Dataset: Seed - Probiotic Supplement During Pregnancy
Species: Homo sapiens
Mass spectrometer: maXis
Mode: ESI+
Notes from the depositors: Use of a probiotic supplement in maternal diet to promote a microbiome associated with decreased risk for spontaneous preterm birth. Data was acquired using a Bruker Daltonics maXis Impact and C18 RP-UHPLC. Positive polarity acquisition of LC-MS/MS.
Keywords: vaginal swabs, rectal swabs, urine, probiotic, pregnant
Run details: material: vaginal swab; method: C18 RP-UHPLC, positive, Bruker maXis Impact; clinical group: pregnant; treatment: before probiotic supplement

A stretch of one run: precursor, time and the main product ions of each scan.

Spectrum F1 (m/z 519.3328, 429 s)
top [>50%]:
519.3321
high [15-50%]:
517.3702
low [<4%]:
89.0593, 133.0845, 184.0674, 277.0927, 431.1477, 449.1665, 516.3242, 516.8271

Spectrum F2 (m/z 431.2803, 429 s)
top [>50%]:
429.3182, 431.2784
mid [4-15%]:
89.0597, 428.2677, 428.7739
low [<4%]:
133.0837, 189.0430, 207.0540, 233.0670, 277.0954, 301.1674, 321.2191, 335.1922, 337.1808, 339.2184, 355.2082

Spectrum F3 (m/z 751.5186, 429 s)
top [>50%]:
751.5186

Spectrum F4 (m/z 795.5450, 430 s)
top [>50%]:
795.5451

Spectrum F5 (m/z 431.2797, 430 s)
top [>50%]:
429.3184, 431.2792
mid [4-15%]:
428.2685, 428.7690
low [<4%]:
73.0260, 89.0603, 95.0831, 133.0858, 145.0980, 233.0681, 277.0965, 321.1266, 339.2216

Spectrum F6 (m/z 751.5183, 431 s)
top [>50%]:
751.5181

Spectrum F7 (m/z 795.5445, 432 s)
top [>50%]:
795.5450

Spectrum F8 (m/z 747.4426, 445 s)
top [>50%]:
445.2328
high [15-50%]:
446.2364
mid [4-15%]:
389.1691, 447.2383, 677.4877, 678.4944
low [<4%]:
133.0853, 177.0286, 184.0738, 259.0361, 315.0974, 316.0922, 333.1075, 371.1587, 445.1634, 744.4808, 745.4150, 745.4997

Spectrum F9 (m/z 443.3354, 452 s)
top [>50%]:
443.3345
mid [4-15%]:
333.1118

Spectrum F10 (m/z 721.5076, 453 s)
top [>50%]:
721.5091
mid [4-15%]:
718.4486
low [<4%]:
351.2098

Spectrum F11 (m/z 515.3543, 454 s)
top [>50%]:
515.3591
mid [4-15%]:
512.3351, 513.3536

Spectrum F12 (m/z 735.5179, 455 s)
top [>50%]:
735.5221
mid [4-15%]:
733.5060
low [<4%]:
616.4474, 732.4244, 732.4848, 733.4397

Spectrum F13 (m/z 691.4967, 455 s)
top [>50%]:
691.4941
low [<4%]:
184.0721, 631.4168, 688.4788, 689.4321, 689.4813

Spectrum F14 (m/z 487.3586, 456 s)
top [>50%]:
487.3593
high [15-50%]:
485.1126, 485.3363
mid [4-15%]:
484.3084

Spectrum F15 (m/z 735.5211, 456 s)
top [>50%]:
735.5223
low [<4%]:
732.4910, 733.4570

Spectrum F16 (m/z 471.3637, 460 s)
top [>50%]:
471.3644
high [15-50%]:
453.3333
mid [4-15%]:
383.3279, 425.3417, 454.3402
low [<4%]:
367.3049, 384.3312, 426.3415, 455.3408

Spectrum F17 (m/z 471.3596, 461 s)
top [>50%]:
471.3644
high [15-50%]:
453.3333
mid [4-15%]:
383.3323, 454.3423
low [<4%]:
121.1001, 147.1173, 425.3334, 469.3464

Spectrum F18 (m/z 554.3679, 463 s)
top [>50%]:
554.3679
mid [4-15%]:
510.2726, 517.3287

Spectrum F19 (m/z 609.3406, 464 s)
top [>50%]:
609.3394
high [15-50%]:
607.3240
low [<4%]:
565.3399

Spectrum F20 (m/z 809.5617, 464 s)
top [>50%]:
809.5595
mid [4-15%]:
807.5551

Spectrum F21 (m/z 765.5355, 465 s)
top [>50%]:
765.5337
low [<4%]:
184.0747

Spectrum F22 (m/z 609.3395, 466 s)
top [>50%]:
609.3400
high [15-50%]:
607.3251
mid [4-15%]:
337.1006

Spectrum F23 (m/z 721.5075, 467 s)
top [>50%]:
721.5080
low [<4%]:
719.4005

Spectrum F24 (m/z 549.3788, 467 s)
top [>50%]:
549.3751
mid [4-15%]:
509.2795, 546.4033, 547.3679

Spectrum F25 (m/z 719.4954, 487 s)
top [>50%]:
719.4930
high [15-50%]:
716.4744
mid [4-15%]:
716.9617, 717.4844

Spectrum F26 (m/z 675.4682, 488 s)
top [>50%]:
675.4653
mid [4-15%]:
365.1356, 672.4510, 672.9436, 673.4626

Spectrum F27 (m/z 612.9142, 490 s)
top [>50%]:
612.9160
mid [4-15%]:
283.2684, 609.3574, 609.9113

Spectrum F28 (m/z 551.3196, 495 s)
top [>50%]:
551.3193
mid [4-15%]:
449.2502, 450.2534, 451.2671, 477.2460, 495.2539
low [<4%]:
295.1950, 313.2083, 478.2422

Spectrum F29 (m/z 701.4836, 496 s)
top [>50%]:
701.4824
low [<4%]:
701.4026

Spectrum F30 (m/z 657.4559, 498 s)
top [>50%]:
657.4570
mid [4-15%]:
657.3870

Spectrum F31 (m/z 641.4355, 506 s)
top [>50%]:
641.4361
mid [4-15%]:
545.3503

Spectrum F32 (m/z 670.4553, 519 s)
top [>50%]:
670.4564
mid [4-15%]:
667.4811
low [<4%]:
337.1069

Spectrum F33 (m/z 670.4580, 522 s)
top [>50%]:
670.4583
low [<4%]:
117.9589, 407.1924, 617.3056

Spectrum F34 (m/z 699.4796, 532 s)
top [>50%]:
699.4795, 699.9783
low [<4%]:
698.0850

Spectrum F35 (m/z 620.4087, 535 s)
top [>50%]:
540.0071
high [15-50%]:
393.9715, 413.9771, 455.9888, 475.9955, 477.9905, 558.0170, 620.4131
mid [4-15%]:
269.9358, 289.9438, 331.9539, 351.9608, 353.9575, 373.9681, 395.9679, 415.9742, 457.9858, 541.0114

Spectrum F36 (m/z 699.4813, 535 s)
top [>50%]:
699.4765, 699.9802
low [<4%]:
698.4758

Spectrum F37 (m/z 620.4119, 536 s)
top [>50%]:
540.0080
high [15-50%]:
393.9694, 455.9892, 475.9949, 477.9899, 558.0175
mid [4-15%]:
269.9359, 291.9400, 331.9554, 351.9611, 353.9568, 395.9663, 413.9774, 415.9742, 457.9828, 478.9834, 541.0101, 559.0203

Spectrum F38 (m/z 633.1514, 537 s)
top [>50%]:
633.1512
low [<4%]:
223.0662, 225.0571, 227.0487, 266.9993, 269.0018, 281.0486, 287.0010, 299.0600, 355.0709, 356.0724, 357.0666, 358.0665, 372.1033, 373.0998, 631.4852

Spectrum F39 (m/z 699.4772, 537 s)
top [>50%]:
699.4779
low [<4%]:
633.1472

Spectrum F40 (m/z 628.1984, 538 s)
top [>50%]:
223.0627, 355.0707
high [15-50%]:
149.0443, 207.0310, 224.0671, 225.0625, 267.0013, 281.0515, 285.0103, 286.0099, 299.0593, 341.0219, 356.0683, 357.0681, 359.0267, 371.1047
mid [4-15%]:
225.0393, 282.0524

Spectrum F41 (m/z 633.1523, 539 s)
top [>50%]:
633.1507
low [<4%]:
184.8864, 357.0703

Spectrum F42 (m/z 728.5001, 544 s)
top [>50%]:
728.4990
mid [4-15%]:
724.9755, 725.4623, 725.9906

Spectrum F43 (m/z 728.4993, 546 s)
top [>50%]:
728.4991
low [<4%]:
725.4728

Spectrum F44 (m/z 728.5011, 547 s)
top [>50%]:
728.4977, 729.0009
low [<4%]:
727.4717

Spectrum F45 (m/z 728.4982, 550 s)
top [>50%]:
728.4977
low [<4%]:
184.8868, 337.1055, 338.1072

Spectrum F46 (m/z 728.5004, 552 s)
top [>50%]:
728.4974
low [<4%]:
337.1078

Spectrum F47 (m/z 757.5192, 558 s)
top [>50%]:
757.5201
low [<4%]:
757.1037, 757.8848

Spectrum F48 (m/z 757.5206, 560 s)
top [>50%]:
757.5207
low [<4%]:
337.1078

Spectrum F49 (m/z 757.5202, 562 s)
top [>50%]:
757.5209
low [<4%]:
337.1073

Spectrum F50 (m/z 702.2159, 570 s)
top [>50%]:
223.0635, 355.0695, 356.0700, 371.1004
high [15-50%]:
73.0467, 224.0673, 267.0015, 281.0520, 285.0071, 299.0623, 341.0166, 342.0219, 357.0683, 359.0286, 360.0262, 372.1038
mid [4-15%]:
225.0458, 430.0941

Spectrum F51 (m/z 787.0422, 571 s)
top [>50%]:
787.0444
low [<4%]:
184.0725, 284.8109

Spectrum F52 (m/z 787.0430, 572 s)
top [>50%]:
787.0432
low [<4%]:
184.0721, 785.5404

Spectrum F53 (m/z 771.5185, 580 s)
top [>50%]:
771.5184
mid [4-15%]:
115.0704, 389.2499, 447.2953, 619.3994

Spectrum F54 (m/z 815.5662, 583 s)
top [>50%]:
815.5621
low [<4%]:
190.9022

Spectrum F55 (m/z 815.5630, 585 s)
top [>50%]:
815.5615
low [<4%]:
814.5588, 815.0544, 815.4215, 815.8903

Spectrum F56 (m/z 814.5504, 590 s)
top [>50%]:
814.5591
mid [4-15%]:
284.8169

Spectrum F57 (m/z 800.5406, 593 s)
top [>50%]:
800.5383
mid [4-15%]:
97.0648, 101.0951, 115.0760, 117.0869, 190.8983, 284.8138, 445.2826, 447.2915, 505.3348, 561.3708, 564.3862, 621.4202, 679.4694, 737.5104

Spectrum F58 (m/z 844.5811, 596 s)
top [>50%]:
844.5837
low [<4%]:
337.1058

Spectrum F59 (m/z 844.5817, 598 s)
top [>50%]:
844.5832
mid [4-15%]:
843.5710, 844.0795

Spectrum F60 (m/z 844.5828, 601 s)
top [>50%]:
844.5836
low [<4%]:
117.9593, 677.4429, 680.4604

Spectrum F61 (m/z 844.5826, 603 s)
top [>50%]:
844.5826
low [<4%]:
337.1033, 447.2932, 621.4172, 679.4762

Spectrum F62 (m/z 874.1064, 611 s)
top [>50%]:
874.1047
mid [4-15%]:
190.9012, 872.5976
low [<4%]:
447.2900

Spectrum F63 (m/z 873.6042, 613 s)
top [>50%]:
873.6028
low [<4%]:
190.9007, 621.4232

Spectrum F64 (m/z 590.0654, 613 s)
top [>50%]:
590.0660
mid [4-15%]:
142.9374
low [<4%]:
365.1399

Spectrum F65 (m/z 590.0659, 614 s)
top [>50%]:
590.0654, 590.3994
mid [4-15%]:
589.3934, 589.7257

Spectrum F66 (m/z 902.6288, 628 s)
top [>50%]:
902.6241, 903.1272
mid [4-15%]:
901.6082, 902.1164

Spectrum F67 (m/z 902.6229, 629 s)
top [>50%]:
902.6242
mid [4-15%]:
902.1221
low [<4%]:
901.6188, 902.4997, 903.0015

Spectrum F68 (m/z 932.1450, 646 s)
top [>50%]:
932.1451
low [<4%]:
159.1364, 930.6370

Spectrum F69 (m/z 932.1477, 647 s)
top [>50%]:
932.1451
low [<4%]:
290.1567

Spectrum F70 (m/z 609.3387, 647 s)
top [>50%]:
609.3417
high [15-50%]:
117.0906, 607.3262
mid [4-15%]:
99.0765, 108.0835, 117.9577, 137.1048, 157.1204, 175.1331, 233.1754, 266.9958, 355.0693, 356.0788, 359.0298, 371.1085, 429.0936, 505.3417

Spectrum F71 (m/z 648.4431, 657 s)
top [>50%]:
648.4415
high [15-50%]:
337.1040
low [<4%]:
115.9645, 117.9596, 599.3099, 612.9148, 621.4042

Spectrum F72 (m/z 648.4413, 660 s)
top [>50%]:
648.4402
mid [4-15%]:
337.1026
low [<4%]:
115.9619, 117.0895, 117.9589, 157.1016, 232.1148, 313.1990, 338.1096, 447.2903, 506.3416, 563.3713, 621.4057

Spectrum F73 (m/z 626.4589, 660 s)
top [>50%]:
623.0322
high [15-50%]:
624.0332
mid [4-15%]:
478.9934, 541.0117
low [<4%]:
351.9588, 393.9730, 394.9723, 413.9774, 414.9805, 415.9700, 416.9704, 456.9934, 477.0032, 477.9886, 540.0076, 542.0133, 559.0221, 622.0315

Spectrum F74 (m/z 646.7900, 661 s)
top [>50%]:
117.9585, 174.0730, 232.1162, 337.1013
high [15-50%]:
115.9649, 157.1207, 261.1365, 285.0099, 348.1417, 438.2897, 447.2898, 467.8144
